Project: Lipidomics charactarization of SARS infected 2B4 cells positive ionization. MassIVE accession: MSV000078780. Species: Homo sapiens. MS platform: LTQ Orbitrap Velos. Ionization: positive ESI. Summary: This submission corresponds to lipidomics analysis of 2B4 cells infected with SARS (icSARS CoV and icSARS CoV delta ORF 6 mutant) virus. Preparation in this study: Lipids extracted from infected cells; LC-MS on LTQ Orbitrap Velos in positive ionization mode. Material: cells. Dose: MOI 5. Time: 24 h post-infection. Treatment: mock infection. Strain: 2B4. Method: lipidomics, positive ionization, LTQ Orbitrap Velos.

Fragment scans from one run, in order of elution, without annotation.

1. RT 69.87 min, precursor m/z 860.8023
184.0726 | 100 / 283.0179 | 31 / 185.0765 | 15 / 236.0274 | 9 / 284.0215 | 8 / 207.9969 | 6 / 578.5138 | 6 / 186.0778 | 5 / 95.0854 | 5

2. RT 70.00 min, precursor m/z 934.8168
649.5698 | 100 / 650.5459 | 93 / 653.5900 | 70 / 634.6345 | 58 / 678.5930 | 56 / 602.5604 | 50 / 625.5458 | 38 / 635.6525 | 38 / 917.8972 | 38 / 633.7064 | 38 / 606.5792 | 33 / 677.6058 | 26 / 605.6541 | 25 / 601.5604 | 25 / 607.5772 | 21 / 651.5651 | 20 / 674.6034 | 15 / 652.5623 | 15 / 628.5961 | 15 / 604.6346 | 12 / 603.6212 | 10 / 632.6627 | 10 / 627.6563 | 7 / 656.6499 | 6 / 631.6417 | 6 / 355.3257 | 6 / 916.9738 | 5 / 675.6149 | 5

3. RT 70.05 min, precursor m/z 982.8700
965.9206 | 100 / 683.6501 | 14 / 635.6389 | 14 / 634.6138 | 13 / 681.6138 | 11 / 655.5722 | 9 / 680.6366 | 8 / 654.6355 | 7 / 653.6220 | 6 / 682.6459 | 6 / 947.9106 | 5 / 633.6089 | 5

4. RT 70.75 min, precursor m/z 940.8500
923.8843 | 100 / 922.8996 | 47 / 656.6616 | 22 / 593.6780 | 19 / 592.6854 | 19 / 659.6133 | 18 / 655.7360 | 15 / 591.5996 | 14 / 641.6779 | 14 / 639.4470 | 8 / 653.5674 | 8 / 684.7525 | 7 / 580.6485 | 6 / 579.5907 | 6 / 658.6671 | 6 / 640.8702 | 6 / 657.6249 | 6 / 605.7010 | 5 / 628.8560 | 4 / 603.7086 | 4 / 619.6029 | 4

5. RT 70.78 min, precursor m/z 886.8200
184.0725 | 100 / 283.0177 | 52 / 604.5387 | 8 / 185.0772 | 6 / 284.0224 | 6 / 602.5065 | 6 / 580.5331 | 6 / 607.5546 | 5 / 579.5225 | 5 / 95.0848 | 4

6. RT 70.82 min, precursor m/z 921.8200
591.5970 | 100 / 639.5838 | 42 / 651.5676 | 22 / 313.2045 | 14 / 653.5355 | 13 / 903.8751 | 11 / 611.5820 | 5 / 369.3242 | 5 / 620.5869 | 5 / 621.6030 | 5 / 904.8500 | 5 / 637.5910 | 5 / 679.5883 | 4

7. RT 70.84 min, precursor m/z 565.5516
309.3422 | 100 / 281.2401 | 85 / 253.2993 | 71 / 239.2476 | 54 / 169.1293 | 31 / 548.4477 | 31 / 547.5073 | 30 / 141.1584 | 27 / 225.1794 | 27 / 297.3210 | 26 / 325.2495 | 23 / 291.3148 | 22 / 267.2701 | 20 / 137.1264 | 19 / 341.3409 | 19 / 155.1412 | 18 / 509.3478 | 17 / 556.9952 | 15 / 263.3164 | 15 / 197.2491 | 15 / 235.2408 | 15 / 290.2825 | 14 / 307.3390 | 13 / 165.1181 | 10 / 151.0815 | 9 / 179.2303 | 8 / 313.2635 | 8 / 282.2882 | 6

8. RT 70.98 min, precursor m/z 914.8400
897.9024 | 100 / 914.8335 | 71 / 896.8498 | 48 / 630.6619 | 27 / 629.6248 | 19 / 632.7013 | 15 / 566.6730 | 12 / 608.6770 | 11 / 654.6469 | 11 / 641.6544 | 10 / 587.6425 | 10 / 613.5411 | 9 / 627.6053 | 9 / 659.6700 | 8 / 565.6638 | 8 / 658.8177 | 8 / 289.2627 | 7 / 567.6194 | 7 / 657.7203 | 7 / 580.6839 | 7 / 351.3508 | 7 / 601.6027 | 6 / 607.6221 | 6 / 545.4119 | 6 / 593.6328 | 6 / 631.5791 | 6 / 653.6119 | 6 / 589.6906 | 5

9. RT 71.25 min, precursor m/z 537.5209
281.1953 | 100 / 520.3703 | 47 / 225.2065 | 45 / 297.2451 | 36 / 519.6755 | 30 / 263.2903 | 26 / 155.1150 | 23 / 239.1694 | 17 / 169.1413 | 17 / 521.2404 | 15 / 504.0959 | 15 / 141.1718 | 13 / 183.1321 | 12 / 127.1363 | 11 / 309.2699 | 10 / 282.0775 | 10 / 99.0920 | 8 / 123.1313 | 7 / 253.2560 | 7 / 257.2434 | 6 / 505.1721 | 6 / 113.0982 | 5 / 299.2745 | 5

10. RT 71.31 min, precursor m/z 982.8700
965.8748 | 100 / 661.6310 | 82 / 681.6125 | 22 / 635.6917 | 11 / 709.6364 | 10 / 637.6550 | 9 / 625.6255 | 9 / 627.6108 | 9 / 653.5858 | 8 / 607.6406 | 8 / 287.1566 | 6 / 633.5792 | 6 / 683.6202 | 6 / 636.6509 | 6

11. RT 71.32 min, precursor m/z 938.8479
656.6637 | 100 / 628.5731 | 77 / 654.5883 | 72 / 600.5216 | 44 / 682.6039 | 44 / 655.6149 | 42 / 627.5698 | 35 / 653.5624 | 31 / 681.6127 | 21 / 599.5077 | 18 / 921.9145 | 17 / 626.5758 | 15 / 634.6677 | 11 / 710.6251 | 9 / 572.5482 | 9 / 660.7382 | 9 / 684.7001 | 9 / 591.6938 | 8 / 678.6746 | 8 / 571.4886 | 8 / 920.8040 | 6 / 632.7159 | 5 / 625.4871 | 5 / 633.7570 | 5 / 605.5628 | 4

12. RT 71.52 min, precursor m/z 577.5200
265.2249 | 100 / 239.1882 | 55 / 321.2795 | 27 / 247.2277 | 25 / 313.2728 | 17 / 503.5275 | 15 / 135.0618 | 10 / 237.1799 | 9 / 151.1735 | 9 / 165.0865 | 8 / 149.0733 | 8 / 137.0998 | 7 / 341.3177 | 7 / 123.0634 | 6 / 221.1501 | 6 / 559.5095 | 5 / 121.0382 | 4 / 568.9432 | 4
